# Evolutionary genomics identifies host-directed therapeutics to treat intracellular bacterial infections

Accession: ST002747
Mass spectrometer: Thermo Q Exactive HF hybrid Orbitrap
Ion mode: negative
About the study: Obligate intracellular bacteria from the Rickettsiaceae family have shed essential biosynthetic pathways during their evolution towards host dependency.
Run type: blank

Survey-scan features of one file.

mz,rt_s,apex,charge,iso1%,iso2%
268.9424,3,1.4e5,-,-,-
245.9473,3,1.6e5,-,-,-
259.9631,3,1.2e5,-,-,-
273.9789,4,7.1e4,-,-,-
366.9936,19,7.4e4,-,-,-
367.2442,22,7.6e4,-,-,-
346.8821,23,2.7e5,-,-,-
221.8421,23,2.8e5,-,-,-
344.8853,23,2.0e5,-,-,-
291.8580,24,2.7e5,-,-,-
289.8611,24,2.6e5,-,-,-
496.1030,24,2.1e5,-,-,-
226.8236,24,2.0e5,-,-,-
231.0872,24,2.0e5,-,-,-
331.9079,24,1.9e5,-,-,-
325.8612,24,1.9e5,-,-,-
253.8841,24,1.6e5,-,-,-
277.8423,24,1.5e5,-,-,-
239.8682,24,1.4e5,-,-,-
293.8554,24,8.9e4,-,-,-
233.1028,24,7.7e4,-,-,-
229.0716,24,6.8e4,-,-,-
245.0837,24,2.1e5,-,-,-
289.1293,24,1.8e5,-,-,-
231.0678,24,1.3e5,-,-,-
251.0593,24,1.2e5,-,-,-
317.8919,24,1.1e5,-,-,-
256.0437,24,1.1e5,-,-,-
287.1136,24,1.1e5,-,-,-
245.1029,24,3.1e5,-,-,-
287.1499,24,2.3e5,-,-,-
245.1391,25,2.3e5,-,-,-
231.1235,25,2.1e5,-,-,-
301.1655,25,2.1e5,-,-,-
301.7874,25,3.1e5,-,-,-
397.2262,25,3.0e5,-,-,-
241.2172,25,2.8e5,-,-,-
271.1551,25,2.5e5,-,-,-
426.9679,25,2.4e5,-,-,-
451.9528,25,1.8e5,-,-,-
441.2514,25,1.7e5,-,-,-
269.1395,25,3.0e5,-,-,-
229.9406,25,2.8e5,-,-,-
259.1551,25,2.3e5,-,-,-
653.5374,25,2.1e5,-,-,-
243.1235,25,2.0e5,-,-,-
331.2658,25,1.7e5,-,-,-
375.2751,25,1.6e5,-,-,-
437.2910,25,1.6e5,-,-,-
345.1553,26,3.0e5,-,-,-
419.1923,26,2.8e5,-,-,-
403.1970,26,2.2e5,-,-,-
357.1918,26,2.0e5,-,-,-
352.2131,26,1.4e5,-,-,-
329.1607,26,2.2e5,-,-,-
228.1600,26,2.0e5,-,-,-
315.1812,27,1.5e5,-,-,-
298.8499,27,2.1e5,-,-,-
298.9270,27,2.0e5,-,-,-
345.0156,27,8.5e4,-,-,-
299.1496,28,2.7e5,-,-,-
343.1397,28,2.4e5,-,-,-
241.1079,28,2.3e5,-,-,-
379.1974,28,1.7e5,-,-,-
299.0401,28,1.6e5,-,-,-
417.1766,28,1.6e5,-,-,-
413.0032,28,1.6e5,-,-,-
385.1870,28,1.4e5,-,-,-
313.1658,28,1.4e5,-,-,-
480.9908,28,1.3e5,-,-,-
331.1762,28,1.0e5,-,-,-
413.1815,28,9.5e4,-,-,-
396.9716,28,8.9e4,-,-,-
267.1237,28,6.9e4,-,-,-
243.1600,28,2.9e5,-,-,-
389.1821,28,2.8e5,-,-,-
271.1187,28,2.7e5,-,-,-
387.1662,28,2.5e5,-,-,-
375.1662,28,2.4e5,-,-,-
349.1502,28,2.1e5,-,-,-
257.1029,28,2.1e5,-,-,-
405.1767,28,1.9e5,-,-,-
429.2129,28,1.8e5,-,-,-
289.1293,28,1.8e5,-,-,-
357.1556,28,1.7e5,-,-,-
281.1395,28,1.6e5,-,-,-
225.1492,28,1.6e5,-,-,-
403.1609,28,1.5e5,-,-,-
297.1707,28,1.5e5,-,-,-
375.2024,28,1.4e5,-,-,-
317.1241,28,1.4e5,-,-,-
331.0001,28,1.4e5,-,-,-
325.2020,28,1.4e5,-,-,-
325.1656,28,1.4e5,-,-,-
421.2079,28,1.3e5,-,-,-
495.0069,28,1.2e5,-,-,-
395.1923,28,1.2e5,-,-,-
437.2390,28,1.2e5,-,-,-
398.9876,28,1.1e5,-,-,-
435.1870,28,1.1e5,-,-,-
283.2555,28,1.1e5,-,-,-
311.1499,28,1.1e5,-,-,-
329.1243,28,1.0e5,-,-,-
333.2800,28,1.0e5,-,-,-
463.2185,28,1.0e5,-,-,-
305.1607,28,1.0e5,-,-,-
241.0717,28,9.1e4,-,-,-
303.1447,28,9.0e4,-,-,-
371.2075,28,8.8e4,-,-,-
529.4630,28,8.0e4,-,-,-
275.1500,28,7.7e4,-,-,-
273.0982,28,7.4e4,-,-,-
374.1903,28,7.4e4,-,-,-
418.3258,28,7.1e4,-,-,-
315.1451,28,2.7e5,-,-,-
361.1505,28,2.5e5,-,-,-
437.9535,28,2.5e5,-,-,-
401.1815,28,1.9e5,-,-,-
347.1712,28,1.8e5,-,-,-
371.1711,28,1.8e5,-,-,-
445.2079,28,1.7e5,-,-,-
431.1920,28,1.6e5,-,-,-
373.1504,28,1.5e5,-,-,-
399.2023,28,1.3e5,-,-,-
301.1293,28,1.3e5,-,-,-
391.1612,28,1.3e5,-,-,-
236.0781,28,1.3e5,-,-,-
475.2183,28,1.2e5,-,-,-
459.2237,28,1.2e5,-,-,-
405.2130,28,1.2e5,-,-,-
335.1350,28,1.2e5,-,-,-
225.1130,28,1.1e5,-,-,-
285.1345,28,1.0e5,-,-,-
299.1136,28,1.0e5,-,-,-
427.0185,28,9.5e4,-,-,-
231.1599,28,9.1e4,-,-,-
385.1506,28,8.9e4,-,-,-
423.2758,28,8.9e4,-,-,-
464.9588,28,8.5e4,-,-,-
511.2759,28,8.5e4,-,-,-
325.1292,28,7.9e4,-,-,-
253.1073,28,7.8e4,-,-,-
359.1710,29,2.1e5,-,-,-
433.2079,29,1.6e5,-,-,-
497.1674,29,1.4e5,-,-,-
297.1344,29,1.3e5,-,-,-
222.1212,29,1.2e5,-,-,-
342.9441,29,1.2e5,-,-,-
433.2443,29,1.0e5,-,-,-
489.2340,29,9.6e4,-,-,-
333.1917,29,9.6e4,-,-,-
283.1185,29,9.5e4,-,-,-
329.1970,29,8.7e4,-,-,-
384.9716,29,7.5e4,-,-,-
521.2603,29,6.9e4,-,-,-
389.1452,29,6.7e4,-,-,-
387.2027,29,1.2e5,-,-,-
299.0336,29,1.2e5,-,-,-
343.1761,29,1.2e5,-,-,-
377.1819,29,1.0e5,-,-,-
285.1707,29,9.6e4,-,-,-
443.1920,29,9.4e4,-,-,-
321.1552,29,8.0e4,-,-,-
242.1479,29,6.9e4,-,-,-
253.1445,29,2.1e5,-,-,-
363.1664,29,1.2e5,-,-,-
434.1668,29,1.2e5,-,-,-
427.1973,29,6.8e4,-,-,-
339.1811,29,6.8e4,-,-,-
341.1606,30,1.2e5,-,-,-
361.1870,30,8.2e4,-,-,-
378.1404,30,8.4e4,-,-,-
363.2025,30,8.0e4,-,-,-
426.9681,30,2.6e5,-,-,-
257.1757,30,2.0e5,-,-,-
343.2126,30,1.9e5,-,-,-
355.1762,30,1.1e5,-,-,-
299.1863,31,2.3e5,-,-,-
283.1105,31,1.4e5,-,-,-
448.1825,31,9.7e4,-,-,-
422.1669,31,8.6e4,-,-,-
341.2332,31,8.6e4,-,-,-
246.9810,31,7.9e4,-,-,-
345.1917,31,7.2e4,-,-,-
492.2088,31,1.8e5,-,-,-
372.1658,31,1.7e5,-,-,-
464.1774,31,1.0e5,-,-,-
454.1933,31,9.5e4,-,-,-
506.1881,31,8.6e4,-,-,-
636.5226,31,7.7e4,-,-,-
520.2042,31,7.6e4,-,-,-
344.1353,31,7.3e4,-,-,-
594.2406,31,7.1e4,-,-,-
369.1918,31,7.0e4,-,-,-
271.2280,31,6.9e4,-,-,-
297.2071,31,6.8e4,-,-,-
271.1916,31,2.3e5,-,-,-
313.2385,31,1.6e5,-,-,-
313.2022,31,1.5e5,-,-,-
450.1983,31,1.3e5,-,-,-
548.2357,31,1.1e5,-,-,-
355.2489,31,9.4e4,-,-,-
446.1670,31,8.2e4,-,-,-
353.1979,31,7.8e4,-,-,-
499.2211,31,7.4e4,-,-,-
259.1915,31,7.4e4,-,-,-
624.2884,31,7.2e4,-,-,-
548.1988,31,6.9e4,-,-,-
356.1714,32,2.4e5,1,27,-
510.2196,32,1.9e5,-,-,-
478.1931,32,1.5e5,-,-,-
357.2283,32,1.4e5,-,-,-
496.2405,32,1.3e5,-,-,-
506.2245,32,1.3e5,-,-,-
270.2075,32,1.2e5,-,-,-
552.2304,32,1.2e5,-,-,-
301.7894,32,1.1e5,-,-,-
220.1463,32,1.1e5,-,-,-
420.1512,32,1.0e5,-,-,-
524.2352,32,9.9e4,-,-,-
584.2561,32,9.6e4,-,-,-
564.2302,32,9.3e4,-,-,-
482.1880,32,8.8e4,-,-,-
459.2601,32,8.4e4,-,-,-
462.1620,32,8.1e4,-,-,-
359.2077,32,8.1e4,-,-,-
464.2141,32,8.0e4,-,-,-
253.1809,32,7.8e4,-,-,-
501.2343,32,7.6e4,-,-,-
514.2137,32,7.5e4,-,-,-
413.2545,32,7.4e4,-,-,-
540.2305,32,7.3e4,-,-,-
440.1773,32,7.1e4,-,-,-
435.1874,32,6.9e4,-,-,-
425.1589,32,6.7e4,-,-,-
373.1868,32,2.6e5,1,17,-
494.2248,32,1.9e5,1,24,-
375.1787,32,1.5e5,-,-,-
482.2245,32,1.5e5,-,-,-
568.2618,32,1.5e5,-,-,-
536.2353,32,1.5e5,-,-,-
452.1776,32,1.4e5,-,-,-
566.2460,32,1.4e5,-,-,-
315.1366,32,1.3e5,-,-,-
496.2037,32,1.1e5,-,-,-
494.1882,32,1.1e5,-,-,-
475.2548,32,1.1e5,-,-,-
438.1981,32,1.0e5,-,-,-
490.2302,32,9.7e4,-,-,-
408.1513,32,9.7e4,-,-,-
413.2183,32,9.3e4,-,-,-
378.1535,32,9.1e4,-,-,-
526.2142,32,8.3e4,-,-,-
512.2353,32,7.8e4,-,-,-
289.0871,32,7.6e4,-,-,-
399.2388,32,7.5e4,-,-,-
445.2444,32,7.5e4,-,-,-
626.3033,32,7.5e4,-,-,-
476.1776,32,7.2e4,-,-,-
407.1688,32,7.0e4,-,-,-
434.2028,32,6.9e4,-,-,-
436.1823,32,2.3e5,-,-,-
447.2239,32,2.1e5,-,-,-
269.1759,32,1.6e5,-,-,-
287.1864,32,1.5e5,-,-,-
277.1445,32,1.3e5,-,-,-
450.1620,32,1.3e5,-,-,-
504.2091,32,1.2e5,-,-,-
554.2459,32,1.1e5,-,-,-
401.2180,32,1.0e5,-,-,-
490.1934,32,9.8e4,-,-,-
357.2648,32,8.9e4,-,-,-
361.1633,32,8.6e4,-,-,-
612.2880,32,8.4e4,-,-,-
572.2564,32,7.8e4,-,-,-
518.2248,32,7.5e4,-,-,-
343.2488,32,7.1e4,-,-,-
325.1843,32,1.6e5,-,-,-
480.2089,32,1.4e5,-,-,-
466.1931,32,1.3e5,-,-,-
538.2511,32,1.3e5,-,-,-
462.1986,32,1.1e5,-,-,-
505.2659,32,1.0e5,-,-,-
534.2198,32,9.7e4,-,-,-
522.2195,32,9.6e4,-,-,-
473.2392,32,8.7e4,-,-,-
522.2562,32,8.5e4,-,-,-
534.2565,32,8.1e4,-,-,-
397.2595,32,7.5e4,-,-,-
432.1874,32,7.5e4,-,-,-
532.2409,32,6.8e4,-,-,-
322.1658,33,1.9e5,-,-,-
498.2195,33,1.5e5,-,-,-
508.2039,33,1.4e5,-,-,-
435.2237,33,1.1e5,-,-,-
520.2407,33,8.2e4,-,-,-
301.7947,33,6.7e4,-,-,-
508.2401,33,9.0e4,-,-,-
608.2935,33,7.9e4,-,-,-
550.2145,33,7.4e4,-,-,-
594.2777,33,7.4e4,-,-,-
462.2354,33,6.9e4,-,-,-
223.1336,33,2.0e5,-,-,-
431.2285,33,1.7e5,-,-,-
552.2671,33,1.5e5,-,-,-
556.2614,33,1.2e5,1,48,-
476.2142,33,1.1e5,-,-,-
323.1865,33,9.0e4,-,-,-
466.2295,33,7.6e4,-,-,-
232.9750,33,1.9e5,-,-,-
417.2130,33,1.7e5,-,-,-
550.2510,33,1.5e5,-,-,-
267.1967,33,1.1e5,-,-,-
493.2655,33,1.1e5,-,-,-
420.1878,33,9.7e4,-,-,-
478.2297,33,9.6e4,-,-,-
471.2229,33,7.4e4,-,-,-
610.2721,33,6.7e4,-,-,-
283.1915,33,1.6e5,-,-,-
327.2178,33,8.8e4,-,-,-
578.2467,33,7.0e4,-,-,-
224.1653,34,2.2e5,-,-,-
327.2542,34,1.1e5,-,-,-
415.2338,34,8.8e4,-,-,-
362.1724,34,1.1e5,-,-,-
489.2707,34,9.4e4,-,-,-
578.2831,34,6.7e4,-,-,-
301.2021,34,6.7e4,-,-,-
227.1649,34,2.3e5,-,-,-
419.2290,34,1.4e5,-,-,-
249.1494,34,2.7e5,1,15,-
293.1430,34,1.5e5,-,-,-
371.2439,35,9.1e4,-,-,-
287.1501,35,7.1e4,-,-,-
484.0482,35,7.2e4,-,-,-
477.2705,35,1.4e5,-,-,-
403.2338,36,9.3e4,-,-,-
285.2071,36,1.8e5,-,-,-
596.2934,36,7.1e4,-,-,-
413.2910,36,9.2e4,-,-,-
234.9755,36,9.1e4,-,-,-
383.2806,36,7.8e4,-,-,-
419.2441,36,7.2e4,-,-,-
540.2667,36,1.2e5,-,-,-
248.9731,37,1.1e5,-,-,-
397.2237,37,9.4e4,-,-,-
423.2755,37,8.7e4,-,-,-
453.2585,37,2.4e5,-,-,-
325.2384,37,7.6e4,-,-,-
461.2754,37,7.2e4,-,-,-
665.5365,37,6.7e4,-,-,-
421.2688,37,2.6e5,-,-,-
441.3222,37,7.3e4,-,-,-
498.0642,37,6.9e4,-,-,-
407.2530,37,1.2e5,-,-,-
369.2645,37,8.9e4,-,-,-
424.2431,37,7.4e4,-,-,-
240.1603,37,3.0e5,-,-,-
241.1807,37,1.9e5,-,-,-
399.2751,37,8.8e4,-,-,-
423.2975,37,7.0e4,-,-,-
301.7936,38,1.1e5,-,-,-
424.2805,38,7.4e4,-,-,-
425.2911,38,8.9e4,-,-,-
387.0263,38,6.9e4,-,-,-
385.2597,38,7.6e4,-,-,-
287.2229,38,7.6e4,-,-,-
341.2332,39,1.7e5,-,-,-
355.2855,39,7.7e4,-,-,-
239.0596,40,1.7e5,-,-,-
223.0280,40,2.2e5,-,-,-
359.1840,40,8.1e4,-,-,-
373.2596,40,7.0e4,-,-,-
481.2959,40,7.0e4,-,-,-
276.1687,41,8.7e4,-,-,-
355.2491,41,7.0e4,-,-,-
347.1509,41,1.8e5,-,-,-
401.3034,41,1.5e5,-,-,-
387.2870,41,1.2e5,-,-,-
257.2122,41,1.5e5,-,-,-
299.2227,41,9.4e4,-,-,-
333.2800,41,9.1e4,-,-,-
299.1488,42,1.0e5,-,-,-
350.1255,42,2.4e5,1,18,-
333.1354,42,1.0e5,-,-,-
339.2543,42,8.3e4,-,-,-
271.1917,42,7.1e4,-,-,-
255.1965,42,1.5e5,-,-,-
399.0067,42,1.3e5,-,-,-
379.1562,42,1.2e5,1,30,-
399.3114,42,7.1e4,-,-,-
311.2229,43,1.4e5,-,-,-
329.2334,43,1.2e5,1,31,-
382.1307,44,8.0e4,-,-,-
448.1744,47,1.1e5,1,29,-
421.1554,48,1.0e5,-,-,-
445.2001,48,7.2e4,-,-,-
301.7904,48,7.2e4,-,-,-
348.2215,49,1.2e5,1,34,-
271.2280,49,2.6e5,-,-,-
